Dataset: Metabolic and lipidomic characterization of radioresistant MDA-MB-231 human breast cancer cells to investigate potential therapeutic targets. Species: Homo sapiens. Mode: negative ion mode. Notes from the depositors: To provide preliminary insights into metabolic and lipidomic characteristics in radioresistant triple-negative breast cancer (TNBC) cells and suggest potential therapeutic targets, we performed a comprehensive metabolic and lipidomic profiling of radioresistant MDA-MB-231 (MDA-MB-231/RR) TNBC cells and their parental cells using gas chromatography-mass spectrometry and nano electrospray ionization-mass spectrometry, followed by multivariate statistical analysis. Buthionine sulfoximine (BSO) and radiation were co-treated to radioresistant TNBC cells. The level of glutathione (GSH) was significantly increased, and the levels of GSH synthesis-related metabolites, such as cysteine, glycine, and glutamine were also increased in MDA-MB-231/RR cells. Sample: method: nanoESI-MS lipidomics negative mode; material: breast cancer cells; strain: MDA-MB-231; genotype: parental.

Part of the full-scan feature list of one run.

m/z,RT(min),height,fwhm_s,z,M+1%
616.0,1.29,7.8e3,7,-,-
587.0,1.30,1.0e4,10,-,-
563.1,1.30,1.9e4,3,1,56
594.3,1.31,1.1e4,1,-,-
786.3,1.31,1.6e4,2,-,-
583.1,1.31,7.4e3,6,-,-
785.4,1.31,1.0e4,1,-,-
509.1,1.31,6.8e3,4,-,-
537.0,1.32,1.3e4,7,1,38
566.1,1.32,8.5e3,6,-,-
582.5,1.32,7.5e3,7,-,-
534.6,1.32,7.4e3,1,-,-
606.9,1.32,7.3e3,8,-,-
785.7,1.33,1.8e4,4,-,-
594.3,1.33,1.2e4,1,1,47
536.1,1.33,6.9e3,6,-,-
559.2,1.33,7.9e3,6,-,-
537.2,1.34,1.2e4,3,-,-
608.1,1.34,8.5e3,3,-,-
610.5,1.34,8.1e3,17,-,-
563.0,1.34,2.0e4,5,-,-
785.2,1.34,1.3e4,5,-,-
784.3,1.34,7.4e3,9,-,-
584.7,1.34,1.6e4,4,1,60
609.0,1.34,9.1e3,6,-,-
616.2,1.34,7.7e3,3,-,-
563.9,1.34,1.1e4,4,-,-
788.2,1.34,1.1e4,2,-,-
534.8,1.34,7.4e3,1,-,-
807.9,1.35,1.1e4,13,1,64
561.5,1.35,9.0e3,17,-,-
758.2,1.36,7.3e3,12,-,-
758.4,1.36,7.7e3,6,-,-
760.3,1.36,1.1e4,12,-,-
788.5,1.37,1.1e4,17,1,52
608.3,1.37,7.6e3,5,-,-
885.6,1.37,7.1e3,6,-,-
610.1,1.37,6.7e3,3,-,-
568.2,1.37,6.7e3,7,1,43
808.0,1.37,1.1e4,8,-,-
787.8,1.37,1.0e4,2,-,-
786.2,1.37,1.9e4,6,-,-
563.3,1.37,1.8e4,2,-,-
537.1,1.37,1.3e4,2,1,42
787.6,1.37,9.4e3,5,-,-
788.7,1.37,8.9e3,4,-,-
761.1,1.38,8.6e3,8,-,-
534.8,1.38,8.4e3,1,-,-
585.9,1.38,9.3e3,14,-,-
788.1,1.38,1.0e4,4,-,-
594.2,1.38,1.3e4,11,1,50
760.4,1.39,1.2e4,5,-,-
565.5,1.39,9.6e3,1,-,-
616.2,1.39,7.9e3,4,-,-
536.2,1.39,7.2e3,3,-,-
537.5,1.39,8.7e3,1,-,-
786.9,1.39,1.2e4,6,-,-
562.6,1.39,1.0e4,1,-,-
785.3,1.39,9.0e3,1,-,-
586.2,1.40,8.9e3,9,-,-
787.2,1.40,1.2e4,4,-,-
583.0,1.40,9.0e3,5,-,-
610.9,1.40,8.2e3,13,-,-
809.0,1.40,7.0e3,8,1,77
608.4,1.40,8.3e3,4,-,-
610.1,1.40,7.2e3,1,-,-
535.4,1.41,1.1e4,1,-,-
611.0,1.41,7.8e3,7,-,-
609.4,1.41,6.8e3,2,-,-
808.5,1.41,9.5e3,12,-,-
566.3,1.41,8.7e3,4,-,-
537.1,1.41,1.5e4,2,-,-
584.5,1.41,1.4e4,2,-,-
786.5,1.41,1.9e4,6,-,-
787.0,1.41,1.1e4,1,-,-
609.1,1.41,8.9e3,6,-,-
785.4,1.41,8.7e3,1,-,-
606.9,1.41,6.7e3,4,-,-
761.3,1.41,6.7e3,7,-,-
761.5,1.41,7.9e3,4,-,-
585.1,1.45,2.2e4,2,-,-
562.7,1.45,1.6e4,2,-,-
760.2,1.45,1.1e4,13,-,-
608.2,1.45,9.1e3,5,-,-
583.9,1.45,8.6e3,4,-,-
607.9,1.45,8.1e3,4,-,-
563.0,1.45,2.1e4,3,-,-
608.9,1.45,1.1e4,1,-,-
561.8,1.45,8.6e3,2,-,-
536.0,1.45,8.3e3,10,-,-
556.8,1.45,6.9e3,2,1,53
535.1,1.45,1.3e4,7,-,-
565.3,1.45,1.0e4,2,-,-
561.0,1.45,9.8e3,6,-,-
807.2,1.45,9.5e3,4,-,-
562.4,1.45,8.4e3,3,-,-
606.9,1.45,7.9e3,5,-,-
609.7,1.45,7.9e3,5,-,-
785.8,1.46,1.8e4,2,-,-
594.1,1.46,1.4e4,2,-,-
537.1,1.46,1.4e4,3,-,-
534.8,1.46,1.1e4,2,-,-
535.4,1.46,9.7e3,1,-,-
564.7,1.46,8.2e3,1,-,-
757.9,1.46,6.8e3,2,-,-
787.8,1.46,9.5e3,4,-,-
806.7,1.46,6.9e3,9,-,-
885.6,1.46,6.7e3,5,-,-
785.3,1.46,1.2e4,3,-,-
586.6,1.46,1.1e4,1,-,-
610.4,1.46,1.1e4,6,-,-
560.8,1.46,9.0e3,5,-,-
759.7,1.46,9.0e3,11,-,-
578.1,1.46,6.9e3,10,1,51
584.8,1.46,2.0e4,3,-,-
584.4,1.46,1.5e4,1,-,-
565.1,1.46,1.3e4,3,-,-
563.8,1.46,1.2e4,3,-,-
559.0,1.46,8.7e3,8,-,-
566.0,1.46,8.5e3,4,-,-
564.0,1.47,1.3e4,7,-,-
559.2,1.47,8.1e3,4,-,-
759.4,1.47,6.8e3,7,-,-
786.0,1.47,2.0e4,6,1,62
807.9,1.47,1.0e4,3,-,-
606.8,1.47,7.2e3,3,-,-
594.2,1.47,1.4e4,2,-,-
587.0,1.47,1.2e4,3,-,-
807.6,1.47,1.1e4,4,-,-
608.3,1.47,9.5e3,10,-,-
788.6,1.47,9.5e3,1,-,-
616.0,1.47,9.0e3,3,-,-
784.9,1.47,6.9e3,2,-,-
610.0,1.48,9.1e3,10,-,-
609.1,1.48,9.9e3,3,-,-
610.7,1.48,8.6e3,7,-,-
593.7,1.48,8.1e3,1,-,-
584.4,1.48,1.4e4,4,-,-
564.8,1.48,1.1e4,2,-,-
561.9,1.48,9.6e3,8,-,-
595.2,1.48,7.2e3,4,-,-
761.2,1.49,7.5e3,5,-,-
568.2,1.49,8.5e3,2,1,35
758.0,1.49,7.0e3,8,-,-
563.0,1.49,2.3e4,15,-,-
584.9,1.49,1.9e4,6,-,-
587.8,1.49,7.7e3,5,-,-
807.9,1.49,1.1e4,1,-,-
584.1,1.49,9.8e3,4,-,-
608.7,1.49,9.1e3,3,-,-
536.8,1.50,1.2e4,2,-,-
585.8,1.50,1.0e4,11,-,-
760.1,1.50,1.2e4,7,-,-
586.6,1.50,9.8e3,8,-,-
565.1,1.50,1.3e4,5,-,-
788.0,1.50,1.2e4,4,-,-
616.0,1.50,8.3e3,2,-,-
809.3,1.50,7.1e3,4,1,60
595.0,1.50,8.6e3,4,-,-
761.1,1.51,6.8e3,9,-,-
583.0,1.51,8.5e3,5,-,-
611.1,1.51,8.3e3,3,-,-
808.7,1.51,7.4e3,6,-,-
612.2,1.51,6.9e3,11,-,-
562.0,1.51,8.7e3,4,-,-
537.0,1.51,1.3e4,6,-,-
586.8,1.51,1.2e4,17,-,-
566.2,1.51,9.5e3,7,-,-
583.0,1.51,8.5e3,9,-,-
611.9,1.51,7.2e3,11,-,-
509.2,1.52,7.1e3,8,-,-
584.6,1.52,1.6e4,1,-,-
585.2,1.52,1.7e4,1,-,-
561.5,1.52,7.3e3,2,-,-
807.1,1.53,8.2e3,9,-,-
611.3,1.53,7.1e3,1,-,-
594.2,1.53,1.3e4,5,1,52
608.5,1.53,8.7e3,6,-,-
536.3,1.53,7.6e3,7,-,-
784.3,1.53,6.9e3,6,-,-
561.2,1.54,9.3e3,7,-,-
760.8,1.54,8.4e3,6,-,-
785.0,1.54,7.4e3,2,-,-
758.5,1.54,7.0e3,3,-,-
564.4,1.54,1.1e4,2,-,-
566.3,1.54,8.0e3,3,-,-
785.1,1.55,9.3e3,8,-,-
808.8,1.55,7.2e3,12,-,-
885.6,1.55,7.0e3,5,1,44
611.2,1.55,8.4e3,4,-,-
563.8,1.55,1.1e4,1,-,-
760.8,1.55,6.8e3,1,-,-
565.1,1.55,1.4e4,4,-,-
760.4,1.55,1.2e4,1,-,-
584.2,1.55,9.5e3,1,-,-
784.0,1.55,6.7e3,7,-,-
785.6,1.56,1.7e4,6,-,-
535.1,1.56,1.3e4,4,-,-
608.9,1.56,1.1e4,5,-,-
582.3,1.56,6.9e3,12,-,-
786.4,1.56,1.8e4,2,-,-
807.5,1.56,1.1e4,6,-,-
582.9,1.56,8.4e3,8,-,-
616.2,1.56,8.3e3,4,-,-
758.0,1.56,7.4e3,9,1,73
564.9,1.56,1.0e4,2,-,-
561.0,1.56,9.9e3,4,-,-
564.2,1.57,1.3e4,11,-,-
610.8,1.57,9.2e3,5,-,-
566.3,1.57,8.7e3,1,-,-
558.7,1.57,7.7e3,10,-,-
562.1,1.57,8.9e3,9,-,-
807.3,1.57,8.0e3,2,-,-
565.8,1.57,7.6e3,1,-,-
611.0,1.57,1.1e4,8,-,-
609.5,1.57,7.5e3,3,-,-
761.4,1.57,6.8e3,4,-,-
559.2,1.58,9.0e3,6,-,-
594.2,1.58,1.4e4,6,-,-
536.2,1.58,8.5e3,11,-,-
537.2,1.59,1.4e4,7,-,-
758.2,1.59,6.8e3,1,-,-
535.1,1.59,1.2e4,6,-,-
584.3,1.59,1.2e4,3,-,-
561.6,1.59,6.7e3,1,-,-
788.2,1.59,1.1e4,12,-,-
808.7,1.59,7.9e3,11,-,-
606.9,1.59,7.6e3,8,-,-
509.1,1.59,7.5e3,5,-,-
556.9,1.59,6.8e3,9,-,-
534.4,1.60,7.3e3,2,-,-
606.5,1.60,6.7e3,2,-,-
561.0,1.60,9.5e3,7,-,-
595.2,1.60,6.8e3,12,-,-
562.4,1.60,1.0e4,3,-,-
616.0,1.60,9.0e3,12,-,-
760.7,1.60,8.5e3,2,-,-
885.6,1.60,7.7e3,7,-,-
608.1,1.60,8.5e3,4,-,-
785.6,1.61,1.8e4,3,-,-
565.0,1.61,1.3e4,6,-,-
788.3,1.61,1.1e4,6,-,-
536.6,1.61,1.0e4,2,-,-
566.1,1.61,9.9e3,6,-,-
568.2,1.61,7.7e3,9,-,-
582.5,1.61,6.8e3,8,-,-
786.9,1.61,1.3e4,5,-,-
585.0,1.61,1.9e4,11,1,55
609.1,1.61,1.0e4,2,-,-
787.6,1.61,9.5e3,5,-,-
587.1,1.62,1.2e4,3,-,-
566.4,1.62,8.1e3,1,-,-
807.8,1.62,1.3e4,13,-,-
561.4,1.62,8.0e3,2,-,-
759.4,1.62,7.5e3,3,-,-
784.0,1.62,6.7e3,9,-,-
786.2,1.62,1.9e4,7,1,59
608.9,1.62,9.4e3,11,-,-
616.3,1.62,7.5e3,1,1,51
557.0,1.62,6.7e3,12,-,-
808.1,1.62,1.2e4,14,-,-
787.0,1.63,1.3e4,12,-,-
584.3,1.63,1.3e4,5,-,-
586.1,1.63,1.1e4,12,-,-
558.8,1.63,9.0e3,5,-,-
536.2,1.63,7.3e3,4,-,-
585.2,1.63,1.7e4,2,-,-
584.6,1.63,1.5e4,1,-,-
594.2,1.63,1.2e4,2,-,-
562.0,1.63,1.0e4,10,-,-
536.3,1.64,1.1e4,6,-,-
807.1,1.64,7.2e3,2,-,-
608.7,1.64,9.2e3,8,-,-
760.3,1.65,1.2e4,6,-,-
582.8,1.65,7.9e3,8,-,-
537.1,1.65,1.4e4,3,-,-
562.4,1.65,1.5e4,5,-,-
760.7,1.65,6.8e3,1,-,-
564.2,1.66,1.5e4,6,-,-
559.1,1.66,9.4e3,6,-,-
760.0,1.66,1.0e4,2,-,-
565.4,1.67,1.1e4,2,-,-
562.0,1.67,1.0e4,8,-,-
611.2,1.67,7.7e3,7,-,-
565.1,1.68,1.5e4,8,1,57
561.5,1.68,7.8e3,3,-,-
584.5,1.68,1.6e4,4,-,-
558.5,1.68,7.7e3,6,-,-
511.2,1.69,6.8e3,6,-,-
561.1,1.69,9.7e3,8,-,-
563.1,1.70,2.3e4,6,1,51
611.6,1.70,6.7e3,3,-,-
586.8,1.70,1.1e4,7,-,-
609.3,1.70,8.1e3,5,-,-
759.2,1.70,7.1e3,3,-,-
885.6,1.71,7.8e3,7,-,-
596.2,1.71,7.3e3,11,-,-
537.1,1.71,1.4e4,7,-,-
509.1,1.71,6.8e3,9,-,-
785.2,1.72,1.2e4,4,-,-
608.9,1.72,1.0e4,5,-,-
760.4,1.72,1.2e4,3,-,-
564.4,1.72,1.2e4,1,-,-
585.9,1.72,9.3e3,7,-,-
595.2,1.72,6.8e3,4,-,-
788.4,1.72,1.0e4,9,-,-
616.0,1.72,7.9e3,4,-,-
807.3,1.72,9.9e3,2,-,-
608.1,1.72,8.0e3,7,-,-
610.3,1.73,9.2e3,6,-,-
536.1,1.73,8.2e3,4,-,-
538.3,1.73,6.8e3,6,-,-
587.0,1.73,1.1e4,6,-,-
584.6,1.73,1.8e4,5,-,-
594.2,1.73,1.4e4,7,-,-
787.6,1.74,1.2e4,5,-,-
564.7,1.74,9.0e3,1,-,-
578.2,1.74,6.8e3,8,-,-
760.2,1.74,1.3e4,7,1,54
808.0,1.74,1.1e4,12,1,57
807.6,1.74,1.0e4,7,-,-
611.2,1.74,8.6e3,5,-,-
809.2,1.74,7.4e3,15,-,-
606.9,1.74,6.8e3,8,-,-
786.4,1.74,2.0e4,5,1,62
563.9,1.74,1.3e4,1,-,-
562.3,1.74,1.2e4,2,-,-
759.7,1.74,1.0e4,2,-,-
586.2,1.74,1.0e4,9,-,-
566.3,1.74,8.4e3,2,-,-
610.6,1.74,7.1e3,2,-,-
784.9,1.74,7.0e3,4,-,-
559.1,1.75,8.5e3,3,-,-
885.6,1.75,6.7e3,2,-,-
786.8,1.75,1.7e4,5,-,-
808.2,1.75,1.1e4,4,-,-
616.1,1.75,8.9e3,2,-,-
610.9,1.75,8.3e3,3,-,-
609.9,1.75,7.1e3,5,-,-
535.1,1.75,1.4e4,7,-,-
585.1,1.75,2.0e4,3,-,-
587.2,1.75,1.2e4,3,-,-
583.9,1.75,8.5e3,6,-,-
560.7,1.75,7.8e3,2,-,-
609.5,1.75,6.9e3,1,-,-
537.2,1.75,1.5e4,1,-,-
561.2,1.75,1.0e4,3,-,-
566.1,1.75,1.0e4,9,-,-
558.9,1.75,8.3e3,2,-,-
588.1,1.75,7.4e3,9,-,-
537.6,1.76,1.1e4,1,-,-
785.4,1.77,1.2e4,1,-,-
536.6,1.77,9.2e3,2,-,-
806.9,1.77,7.1e3,2,-,-
535.3,1.78,1.3e4,1,1,50
760.1,1.78,1.3e4,2,-,-
537.3,1.78,1.2e4,1,1,46
563.9,1.78,1.1e4,3,-,-
807.2,1.78,9.9e3,2,1,74
760.7,1.78,8.9e3,3,-,-
758.0,1.78,7.1e3,2,-,-
786.3,1.78,2.1e4,2,-,-
564.1,1.78,1.5e4,20,-,-
562.5,1.78,1.4e4,2,-,-
587.1,1.78,1.2e4,2,-,-
611.2,1.78,8.0e3,5,-,-
609.1,1.78,9.3e3,2,-,-
785.9,1.78,2.1e4,2,-,-
535.1,1.78,1.3e4,1,-,-
787.3,1.78,1.2e4,2,-,-
608.8,1.78,9.7e3,2,-,-
784.0,1.79,8.0e3,10,-,-
607.1,1.79,7.6e3,2,-,-
560.7,1.79,6.9e3,1,-,-
594.3,1.79,1.3e4,2,-,-
564.4,1.79,1.1e4,1,-,-
788.5,1.79,1.0e4,6,-,-
807.4,1.79,9.3e3,1,-,-
595.2,1.79,7.9e3,9,-,-
784.1,1.79,6.9e3,2,-,-
785.1,1.79,8.4e3,3,-,-
609.9,1.79,7.9e3,9,-,-
568.2,1.79,7.6e3,2,-,-
807.8,1.79,1.2e4,2,-,-
565.5,1.79,9.8e3,1,-,-
536.7,1.79,9.6e3,2,-,-
563.0,1.81,2.7e4,8,-,-
565.1,1.81,1.5e4,8,-,-
584.0,1.81,9.1e3,1,-,-
558.8,1.81,8.7e3,1,-,-
535.3,1.81,1.1e4,1,-,-
535.0,1.81,1.4e4,4,-,-
606.8,1.81,7.4e3,3,-,-
509.1,1.81,7.0e3,6,-,-
785.3,1.81,1.3e4,3,-,-
563.6,1.81,1.6e4,1,-,-
787.0,1.81,1.2e4,5,-,-
559.0,1.81,8.8e3,1,-,-
566.2,1.82,9.2e3,8,-,-
759.5,1.82,7.7e3,6,-,-
